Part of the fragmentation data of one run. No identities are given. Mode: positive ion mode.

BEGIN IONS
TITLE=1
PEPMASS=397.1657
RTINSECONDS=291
114.960 9
115.954 18
130.061 10
136.930 10
143.083 10
148.009 11
211.086 10
218.071 10
227.067 10
242.089 12
246.084 10
247.100 10
253.109 10
262.109 11
267.108 10
285.095 10
289.094 11
301.164 10
310.143 14
322.119 12
346.143 11
356.080 9
366.998 17
368.656 10
376.082 10
383.158 10
384.167 10
397.164 100
END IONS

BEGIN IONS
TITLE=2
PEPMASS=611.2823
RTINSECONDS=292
115.084 8
163.071 10
194.025 12
224.164 8
269.128 9
302.982 11
305.116 9
316.993 9
317.989 10
389.158 8
393.445 8
406.844 8
469.984 9
480.239 9
495.031 10
497.150 10
536.016 12
546.780 8
560.308 34
560.805 22
561.292 12
564.167 10
568.297 9
569.267 9
608.268 14
608.761 8
609.268 10
611.275 100
END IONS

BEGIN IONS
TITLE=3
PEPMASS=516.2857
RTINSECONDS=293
156.137 4
188.102 5
190.046 4
228.103 4
230.030 4
232.135 4
240.164 4
276.150 4
282.083 9
285.115 5
306.278 4
346.143 4
352.003 4
353.009 4
360.988 4
368.099 5
389.664 4
396.138 4
454.266 4
455.047 4
458.028 4
472.170 4
473.117 4
473.290 4
513.271 4
513.803 8
514.275 4
516.281 100
END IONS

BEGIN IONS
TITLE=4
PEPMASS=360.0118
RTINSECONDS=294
120.011 12
150.057 12
162.061 17
184.103 16
196.061 20
198.082 65
202.113 15
203.119 14
214.071 17
216.089 32
234.102 30
248.118 20
276.053 51
277.063 12
280.060 14
282.068 14
294.065 89
312.076 100
313.086 35
317.084 18
319.100 14
330.090 62
331.090 14
332.084 14
335.092 32
339.217 13
353.105 37
358.195 16
END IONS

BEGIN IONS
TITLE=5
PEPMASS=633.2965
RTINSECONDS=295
111.040 7
264.088 7
275.139 7
337.103 7
361.090 7
407.182 9
438.074 7
440.155 7
458.220 7
480.740 7
504.096 9
515.740 7
544.625 7
546.280 7
573.300 8
581.656 7
582.317 25
582.820 27
583.331 7
583.833 7
590.308 11
590.809 12
602.009 8
630.276 17
630.774 13
631.283 15
631.788 13
633.289 100
END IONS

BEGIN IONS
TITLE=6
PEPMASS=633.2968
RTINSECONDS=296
271.051 13
277.107 13
280.133 14
289.924 13
339.034 14
352.881 16
359.183 13
375.010 18
383.965 13
389.684 21
402.992 13
471.742 14
481.985 13
515.240 17
546.261 13
550.082 14
559.113 17
579.076 13
582.314 69
582.812 23
583.318 40
590.314 15
619.934 14
628.596 14
629.774 13
630.280 28
630.779 13
633.288 100
END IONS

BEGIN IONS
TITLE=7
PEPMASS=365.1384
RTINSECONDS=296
145.015 13
149.025 15
150.026 15
156.082 13
172.897 15
176.993 13
200.966 13
247.022 14
251.105 13
262.083 14
276.213 14
282.032 17
282.075 14
283.997 15
299.098 15
312.069 19
317.115 23
321.202 13
328.123 13
339.126 15
343.141 15
344.140 12
344.749 16
345.110 22
353.098 12
361.253 13
363.116 14
365.134 100
END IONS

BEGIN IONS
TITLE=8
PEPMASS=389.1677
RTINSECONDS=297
105.984 14
112.074 14
130.063 22
146.057 14
149.024 13
171.055 16
173.088 13
183.090 30
184.075 42
194.999 20
211.037 13
223.152 15
229.096 48
230.099 18
232.069 18
274.931 13
285.054 15
309.205 14
311.124 17
337.201 16
344.014 15
346.044 16
347.148 14
348.005 14
355.214 17
360.005 28
387.206 31
389.168 100
END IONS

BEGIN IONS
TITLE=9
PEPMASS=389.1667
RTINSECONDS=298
130.965 15
145.082 14
183.092 16
188.078 15
195.016 14
203.110 21
203.966 14
229.095 47
230.094 15
238.086 16
253.089 19
255.110 14
267.117 18
284.977 18
294.318 15
311.128 16
327.017 16
330.995 17
344.956 17
346.121 16
348.818 20
350.225 14
360.011 39
360.239 15
375.172 14
376.989 16
387.144 20
389.165 100
END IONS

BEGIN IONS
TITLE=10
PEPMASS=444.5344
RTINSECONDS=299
142.933 13
169.017 12
174.074 14
189.040 23
234.071 12
248.981 12
257.069 13
272.965 16
284.306 14
307.125 16
323.231 14
328.090 11
329.137 11
348.157 11
357.092 15
364.133 12
369.106 11
383.127 15
389.158 12
390.022 12
391.052 11
410.886 19
415.476 12
417.096 14
442.325 12
442.523 33
442.867 15
444.531 100
END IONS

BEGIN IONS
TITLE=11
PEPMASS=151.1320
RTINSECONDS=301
94.071 5
96.083 7
106.062 6
107.073 6
109.088 6
110.011 5
119.070 5
120.081 25
121.084 8
122.095 5
128.952 7
132.003 7
132.081 5
134.096 48
134.154 4
135.104 100
136.108 13
138.823 5
148.116 7
149.123 7
151.130 19
END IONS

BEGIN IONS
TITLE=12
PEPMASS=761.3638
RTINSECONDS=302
341.074 5
361.203 5
362.153 6
369.163 6
371.227 6
375.190 6
381.990 7
404.027 6
410.146 5
410.279 5
423.972 7
432.986 5
477.238 6
506.037 6
539.283 7
586.287 6
589.027 7
593.106 6
604.707 7
622.409 7
656.292 6
672.827 6
702.943 5
719.470 6
733.353 6
734.365 5
758.571 7
761.355 100
END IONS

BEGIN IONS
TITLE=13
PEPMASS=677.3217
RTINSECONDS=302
184.073 8
251.092 8
283.125 7
400.052 7
408.910 6
409.880 7
444.000 7
449.047 6
490.330 6
502.970 8
548.099 9
587.627 8
595.483 6
595.930 7
612.306 13
626.282 11
626.348 20
626.780 7
626.850 15
627.346 13
628.521 7
634.335 12
637.353 7
674.301 28
674.794 14
675.300 20
675.818 7
677.315 100
END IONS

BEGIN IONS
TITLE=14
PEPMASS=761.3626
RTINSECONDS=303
222.894 5
232.983 6
350.839 5
363.947 5
387.882 5
395.896 7
426.299 6
433.931 5
435.163 5
439.404 6
445.389 7
473.134 6
504.923 6
505.285 5
508.018 5
539.995 5
564.476 6
573.353 8
590.322 5
622.041 13
644.043 7
660.229 5
691.351 5
716.457 6
733.340 11
733.375 10
745.778 5
761.354 100
END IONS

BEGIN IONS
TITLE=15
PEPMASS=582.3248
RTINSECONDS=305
132.097 5
133.084 5
158.005 5
218.106 5
221.153 5
254.148 6
310.209 6
313.879 5
319.105 5
337.219 5
393.930 5
405.096 5
444.143 5
484.851 5
502.012 5
516.052 5
536.564 5
552.601 5
558.021 10
570.764 5
571.846 5
579.301 9
579.731 5
579.827 7
580.243 7
580.311 6
580.343 8
582.319 100
END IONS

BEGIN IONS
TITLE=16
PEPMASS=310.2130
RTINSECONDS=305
108.088 8
156.953 10
167.938 7
173.154 11
174.014 12
195.093 10
198.082 7
200.859 7
221.058 8
235.080 7
237.025 13
243.087 7
247.084 10
248.849 9
249.260 7
250.178 100
251.181 15
261.102 8
264.166 9
266.950 11
270.907 11
271.058 8
287.087 9
290.191 10
297.022 12
308.106 8
308.160 8
310.209 40
END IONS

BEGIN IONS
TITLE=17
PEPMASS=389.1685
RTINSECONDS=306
149.023 12
187.085 11
191.056 11
208.067 13
218.071 14
235.099 11
244.103 12
256.101 13
266.935 11
277.100 19
281.118 12
290.123 11
295.080 11
299.138 11
305.964 12
308.067 12
321.998 11
324.119 11
334.145 13
338.108 11
341.067 11
358.037 12
360.013 22
369.016 12
372.040 15
375.168 12
377.179 13
389.163 100
END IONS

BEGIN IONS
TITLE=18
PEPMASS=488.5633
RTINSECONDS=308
193.067 11
210.887 10
221.114 10
226.066 12
233.069 10
248.977 12
257.072 11
259.102 10
292.998 11
311.012 10
314.927 12
338.964 10
345.122 11
345.148 10
348.146 10
361.173 12
389.161 10
389.664 9
415.301 12
430.806 10
451.065 10
454.919 21
462.562 10
465.228 13
486.192 12
486.553 51
486.885 16
488.557 100
END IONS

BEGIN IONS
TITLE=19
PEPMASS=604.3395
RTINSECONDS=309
140.143 12
229.195 11
230.118 10
243.121 9
265.101 12
309.189 9
333.160 9
356.130 9
410.449 10
436.472 11
459.067 10
461.031 10
464.851 9
499.077 10
507.040 9
514.123 13
523.005 9
538.151 9
542.236 9
558.097 10
581.219 12
581.579 11
582.232 9
601.311 10
601.824 17
602.358 23
602.751 9
604.331 100
END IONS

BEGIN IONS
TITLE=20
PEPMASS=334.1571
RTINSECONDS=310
130.064 100
131.069 15
132.081 12
140.141 11
159.087 11
175.085 13
184.947 12
202.892 15
204.930 11
205.089 11
206.039 11
231.148 12
232.970 11
233.052 14
234.099 12
243.164 11
250.991 14
255.259 17
264.916 14
269.040 11
271.208 11
290.188 12
291.116 11
293.148 12
295.118 11
319.101 13
331.118 14
334.154 25
END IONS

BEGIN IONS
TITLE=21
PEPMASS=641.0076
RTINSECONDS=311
157.076 71
164.923 55
220.934 52
238.999 72
251.092 59
265.185 55
332.927 49
350.936 53
366.133 51
378.974 48
392.052 65
414.280 48
418.992 60
430.043 66
432.191 60
462.263 47
490.432 49
498.935 63
514.421 50
525.005 51
540.015 67
542.908 64
562.034 100
564.339 50
572.548 60
603.822 52
604.335 61
637.996 57
END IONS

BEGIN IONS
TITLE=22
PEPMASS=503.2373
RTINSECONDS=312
124.945 16
177.006 15
182.081 16
189.042 19
213.048 23
233.068 18
251.114 18
261.140 17
261.964 16
277.103 17
278.095 17
295.128 17
346.103 23
361.994 21
369.940 20
372.013 21
437.216 17
449.431 21
453.181 19
455.913 17
467.042 19
469.258 40
469.686 24
469.919 19
476.573 21
501.227 77
501.561 60
503.231 100
END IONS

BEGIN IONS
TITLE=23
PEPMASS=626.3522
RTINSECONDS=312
122.061 5
133.089 5
264.933 6
310.191 5
311.142 5
337.276 7
389.943 6
393.966 7
394.965 5
399.205 5
413.972 6
416.986 5
477.108 5
522.050 5
525.895 5
540.029 5
541.009 14
543.566 5
558.011 5
566.554 7
570.312 5
622.025 11
623.026 100
623.616 5
624.033 60
624.383 6
624.832 5
626.344 51
END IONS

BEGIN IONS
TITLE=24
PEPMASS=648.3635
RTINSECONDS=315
230.118 6
234.915 5
236.125 5
254.135 7
307.156 6
321.125 7
337.102 6
345.888 6
383.965 5
387.169 6
419.893 5
467.054 5
491.543 6
494.566 6
520.501 7
569.856 8
610.594 5
610.919 5
611.268 7
614.278 5
619.136 8
640.185 7
641.167 5
645.006 12
645.879 5
646.252 6
646.520 5
648.358 100
END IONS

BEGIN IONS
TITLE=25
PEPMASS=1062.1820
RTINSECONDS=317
135.008 9
277.103 10
315.093 12
348.109 11
441.134 9
441.164 10
441.220 10
441.292 11
442.166 10
442.302 14
498.904 10
606.995 13
622.722 11
644.011 100
645.008 24
646.004 9
685.967 15
707.451 12
712.712 15
757.394 10
803.163 10
836.785 12
851.454 16
907.767 10
975.110 11
1000.712 10
1022.957 9
1042.765 10
END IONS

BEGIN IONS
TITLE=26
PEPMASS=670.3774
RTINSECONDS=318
132.101 55
195.104 46
244.072 48
251.130 57
253.099 45
254.106 77
278.118 44
317.940 53
356.976 48
359.224 58
362.005 54
365.132 49
445.016 47
462.956 44
473.091 69
473.268 100
476.465 72
506.767 56
521.028 50
561.412 52
568.441 44
568.602 52
609.193 54
614.081 44
653.496 51
659.892 44
667.362 48
668.423 70
END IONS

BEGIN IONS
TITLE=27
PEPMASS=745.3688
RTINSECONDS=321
139.106 40
183.105 38
195.110 39
234.922 39
289.026 46
333.200 40
362.168 32
417.189 36
438.007 41
451.082 36
467.536 49
505.862 31
519.144 34
529.063 41
535.403 36
535.979 39
558.953 43
566.374 39
582.021 31
583.015 38
595.503 34
602.011 31
611.480 42
622.022 100
644.010 33
717.352 66
718.371 46
742.418 35
END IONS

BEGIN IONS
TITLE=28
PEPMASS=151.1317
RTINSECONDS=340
107.076 6
110.011 5
120.082 22
122.063 5
122.098 5
124.079 6
133.995 5
134.096 44
135.104 100
136.106 17
137.111 5
151.131 37
END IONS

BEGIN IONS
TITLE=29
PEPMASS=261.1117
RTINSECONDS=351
105.070 5
131.003 5
132.044 5
137.093 7
141.017 7
146.067 5
147.079 5
147.115 5
148.979 6
158.982 6
165.010 6
174.989 6
175.034 5
191.020 5
201.104 5
202.009 4
204.090 5
205.905 5
219.107 7
220.934 4
220.984 6
221.026 6
221.085 5
229.099 4
241.108 5
246.125 4
259.180 10
261.110 100
END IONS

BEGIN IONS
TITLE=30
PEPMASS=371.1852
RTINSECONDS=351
147.083 46
149.059 49
150.060 73
165.089 65
194.971 44
209.174 49
227.952 46
229.916 63
243.936 47
253.061 50
279.218 42
307.980 44
311.121 63
312.931 42
319.048 50
320.988 54
322.094 42
327.053 44
328.995 100
331.230 44
349.003 61
350.031 44
353.173 74
353.712 49
353.955 42
358.007 42
360.005 72
367.075 49
END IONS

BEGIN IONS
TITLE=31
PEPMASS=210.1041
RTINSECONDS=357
115.052 12
116.045 14
127.085 13
128.982 11
133.068 12
137.077 11
142.054 9
154.078 14
155.054 10
158.972 14
159.050 15
168.064 24
168.082 9
168.105 14
169.072 24
170.072 12
177.088 13
181.123 15
183.091 20
184.118 26
185.014 11
186.955 9
193.161 11
194.066 10
195.077 28
195.152 10
204.981 9
210.101 100
END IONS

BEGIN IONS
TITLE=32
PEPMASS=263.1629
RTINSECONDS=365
115.052 5
128.984 8
135.075 7
139.008 6
144.089 8
147.052 8
157.970 8
170.974 8
173.094 6
178.918 8
190.913 6
192.106 7
200.064 8
208.055 9
209.119 5
214.213 10
217.038 8
217.977 7
219.180 6
234.931 8
241.155 6
245.149 7
252.087 6
258.088 7
261.127 23
261.156 10
261.192 6
263.161 100
END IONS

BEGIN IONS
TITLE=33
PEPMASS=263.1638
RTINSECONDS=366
107.964 4
146.996 5
154.028 7
162.091 6
163.926 6
172.053 7
174.992 5
177.165 7
181.960 4
182.906 5
190.059 5
191.067 6
194.150 4
198.121 5
201.090 7
204.887 6
214.212 8
215.218 5
217.070 8
218.086 5
239.052 5
239.147 7
243.134 5
247.150 8
250.015 5
261.110 6
261.126 6
263.162 100
END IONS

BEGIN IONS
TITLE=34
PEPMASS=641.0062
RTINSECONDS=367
111.038 47
133.082 56
179.030 53
210.117 48
254.138 50
265.137 100
287.165 51
293.182 44
297.128 42
309.165 50
329.043 44
337.263 47
340.006 47
373.828 47
377.716 57
452.406 65
463.989 43
491.910 47
510.992 48
560.338 44
565.087 53
582.823 68
595.950 47
604.326 45
622.023 56
625.775 45
638.852 59
641.010 71
END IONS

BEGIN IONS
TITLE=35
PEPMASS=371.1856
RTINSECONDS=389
109.098 43
130.155 41
141.168 42
147.949 50
148.962 48
149.994 45
183.966 43
185.911 48
188.070 43
212.938 40
212.964 48
220.175 48
220.905 49
230.163 40
244.940 41
274.931 42
283.127 100
298.959 45
310.988 45
311.960 47
328.992 40
330.083 80
333.233 50
339.003 53
345.907 50
348.003 51
348.999 44
353.274 43
END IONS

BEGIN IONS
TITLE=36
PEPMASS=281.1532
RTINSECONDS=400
115.052 8
121.104 9
144.077 10
150.009 9
166.045 7
167.992 15
169.989 9
170.054 11
178.998 8
185.004 10
196.115 9
199.167 8
201.042 10
205.106 9
221.061 9
222.038 8
224.018 9
236.982 12
238.108 9
238.950 10
245.080 7
248.090 10
249.150 8
251.159 8
263.196 9
264.050 9
279.241 12
281.151 100
END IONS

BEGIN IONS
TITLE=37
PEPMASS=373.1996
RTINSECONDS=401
143.114 43
152.982 50
162.918 42
212.201 42
218.927 39
231.091 38
244.993 38
247.935 47
254.925 72
265.072 44
269.197 40
286.934 38
311.959 47
312.199 39
313.942 39
320.083 42
329.187 39
332.975 46
338.986 42
343.103 42
349.012 52
352.825 39
355.072 60
358.011 86
371.180 54
371.232 100
373.198 38
END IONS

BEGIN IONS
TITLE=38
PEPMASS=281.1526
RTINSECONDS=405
96.998 8
107.087 7
108.076 7
139.113 8
149.018 7
150.909 7
151.029 7
160.118 7
177.062 8
191.183 7
197.917 7
202.957 7
207.178 8
219.057 7
220.955 6
235.111 8
238.043 8
238.132 11
241.179 8
253.735 8
256.979 7
261.005 7
261.182 7
263.119 8
268.087 7
269.164 8
279.091 8
281.150 100
END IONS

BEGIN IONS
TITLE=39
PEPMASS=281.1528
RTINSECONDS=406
117.065 10
128.986 10
148.042 11
149.135 9
156.974 14
157.008 10
163.144 11
179.109 10
192.915 11
192.976 9
197.973 13
207.955 15
208.139 10
213.136 11
218.077 14
219.142 12
223.143 11
224.931 10
230.082 10
244.921 11
249.109 12
249.147 10
258.977 15
261.189 18
265.092 12
266.181 11
279.185 10
281.150 100
END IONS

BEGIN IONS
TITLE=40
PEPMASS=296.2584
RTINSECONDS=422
101.940 42
107.087 50
135.119 79
137.058 37
139.118 47
151.151 40
153.128 37
165.056 53
165.085 35
177.006 40
181.022 40
181.161 41
191.106 53
195.208 37
200.171 35
208.021 42
215.192 42
219.036 42
223.986 41
232.925 38
237.948 42
238.901 42
247.244 53
254.058 36
257.247 100
260.106 32
264.169 45
277.216 37
END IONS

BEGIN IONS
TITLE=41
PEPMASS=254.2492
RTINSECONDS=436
100.078 7
121.065 8
123.086 8
135.073 6
143.955 10
146.144 5
150.055 10
152.073 10
152.980 10
156.065 10
158.924 9
160.978 9
175.110 7
184.206 9
202.122 10
209.125 10
211.146 11
214.063 8
214.920 9
216.004 9
222.018 4
222.060 9
230.955 9
237.047 11
237.123 8
237.181 8
244.912 9
254.246 100
END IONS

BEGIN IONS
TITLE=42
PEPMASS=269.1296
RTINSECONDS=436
100.077 11
254.247 100
END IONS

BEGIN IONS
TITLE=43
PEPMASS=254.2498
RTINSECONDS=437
97.991 9
100.073 8
110.975 7
130.996 9
133.077 7
135.101 9
172.084 10
172.110 9
179.083 9
183.917 13
188.974 11
189.042 10
189.157 10
193.992 9
194.935 7
195.110 8
195.135 16
208.978 6
212.004 9
212.944 9
213.165 12
213.921 7
226.144 10
232.042 5
236.939 9
237.123 8
243.093 8
254.246 100
END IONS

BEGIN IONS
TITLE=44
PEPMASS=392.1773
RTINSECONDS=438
106.070 46
146.071 51
149.022 100
162.956 47
216.994 46
223.878 47
230.949 49
244.987 55
275.955 62
277.143 45
283.142 58
287.985 49
300.027 63
302.923 46
310.938 44
316.062 53
317.167 46
319.240 54
323.167 47
330.901 46
332.964 54
333.139 56
340.005 74
358.011 67
360.011 97
372.955 49
373.032 49
389.268 45
END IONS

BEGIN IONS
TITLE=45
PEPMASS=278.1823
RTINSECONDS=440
146.011 28
146.929 29
160.923 28
163.035 33
165.046 27
179.963 25
183.917 34
184.933 25
190.070 26
193.122 38
194.932 26
195.917 27
203.977 41
206.002 29
212.868 37
212.944 46
219.953 34
225.121 33
229.945 42
230.269 35
230.928 32
242.033 27
254.062 29
265.095 33
275.166 26
276.107 31
276.167 29
278.181 100
END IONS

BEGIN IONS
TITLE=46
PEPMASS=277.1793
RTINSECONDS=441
121.967 6
133.098 6
145.025 8
162.989 10
171.132 6
171.159 6
173.036 8
177.987 7
185.044 9
194.932 7
201.169 9
209.099 10
212.016 6
212.900 8
216.124 7
217.091 7
227.940 8
237.142 9
245.096 7
249.754 8
254.059 6
256.061 7
258.159 7
261.147 6
264.111 6
271.887 7
275.276 7
277.177 100
END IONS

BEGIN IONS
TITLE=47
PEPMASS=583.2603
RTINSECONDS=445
114.924 10
169.997 14
177.110 12
180.080 10
238.108 14
251.118 31
253.135 9
254.137 10
278.962 10
283.109 10
304.119 10
343.127 39
386.027 11
395.793 10
477.191 13
482.129 11
489.939 10
495.194 22
496.211 14
497.224 10
499.042 11
501.169 10
507.224 17
509.224 17
561.658 10
568.225 9
569.227 12
583.253 100
END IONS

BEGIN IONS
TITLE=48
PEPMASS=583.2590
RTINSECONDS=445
97.991 12
163.028 10
223.121 9
235.117 10
239.122 10
251.116 37
252.124 15
255.113 10
283.142 10
313.210 9
316.943 9
329.982 17
336.211 10
340.204 10
343.128 52
373.216 10
386.939 11
402.179 10
468.230 12
491.182 9
495.199 25
496.245 11
512.239 10
520.156 9
554.210 9
555.233 9
568.229 17
583.255 100
END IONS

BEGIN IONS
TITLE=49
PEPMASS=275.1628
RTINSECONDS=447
95.069 13
134.939 11
164.142 10
184.044 12
203.076 14
204.915 14
205.994 10
211.984 10
215.119 12
215.180 11
221.055 14
229.117 12
230.154 19
232.151 12
233.126 12
241.000 11
244.022 13
245.149 11
245.177 10
251.070 15
255.113 13
255.139 11
256.273 10
257.161 13
259.164 26
272.252 10
273.175 14
275.160 100
END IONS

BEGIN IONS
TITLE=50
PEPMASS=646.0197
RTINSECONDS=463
131.006 4
133.908 4
313.136 5
342.075 5
373.143 4
409.253 4
443.049 4
451.340 4
453.491 4
546.545 4
546.871 5
583.717 4
637.922 5
644.012 100
646.016 10
END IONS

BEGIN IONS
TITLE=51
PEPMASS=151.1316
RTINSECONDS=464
91.053 4
120.080 10
134.096 36
135.104 100
136.107 20
151.130 21
END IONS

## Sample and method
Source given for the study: mixed oral bacterial isolates
Instrument: maXis
Preparation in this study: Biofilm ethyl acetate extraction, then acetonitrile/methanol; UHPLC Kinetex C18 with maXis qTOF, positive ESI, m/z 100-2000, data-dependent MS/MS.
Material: biofilm extract
Study: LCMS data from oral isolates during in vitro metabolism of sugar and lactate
